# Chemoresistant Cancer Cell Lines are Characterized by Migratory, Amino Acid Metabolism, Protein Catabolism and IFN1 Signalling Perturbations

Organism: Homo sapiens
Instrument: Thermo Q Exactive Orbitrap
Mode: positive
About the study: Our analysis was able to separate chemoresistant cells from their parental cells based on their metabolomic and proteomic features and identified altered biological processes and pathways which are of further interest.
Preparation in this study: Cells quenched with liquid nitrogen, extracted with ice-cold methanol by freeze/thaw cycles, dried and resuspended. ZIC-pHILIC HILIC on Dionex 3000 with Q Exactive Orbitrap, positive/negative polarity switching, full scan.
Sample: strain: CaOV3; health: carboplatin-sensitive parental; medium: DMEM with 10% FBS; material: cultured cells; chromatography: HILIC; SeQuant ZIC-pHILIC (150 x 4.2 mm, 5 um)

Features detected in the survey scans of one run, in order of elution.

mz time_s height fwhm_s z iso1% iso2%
147.0036 1843 1.3e6 6 - - -
233.9241 1845 1.2e6 10 - - -
144.9665 1853 2.9e6 10 - - -
146.9996 1857 1.8e6 12 - - -
235.9379 1860 9.9e5 10 - - -
146.9681 1862 1.5e6 15 - - -
145.0088 1862 1.4e6 12 - - -
146.9602 1871 1.7e6 9 - - -
147.0032 1871 1.3e6 9 - - -
144.9384 1872 1.6e6 35 - - -
145.0312 1872 1.2e6 6 - - -
145.0272 1874 1.8e6 7 - - -
132.9647 1876 9.7e5 47 - - -
144.9586 1877 1.9e6 7 - - -
147.0043 1882 1.2e6 8 - - -
144.9622 1882 4.3e6 6 - - -
146.9607 1882 1.9e6 5 - - -
146.9609 1891 1.5e6 5 - - -
147.0035 1892 1.2e6 9 - - -
144.9391 1892 1.1e6 5 - - -
145.0253 1893 1.2e6 10 - - -
145.0027 1894 3.1e6 15 - - -
146.9644 1903 1.1e6 11 - - -
144.9602 1907 2.0e6 7 - - -
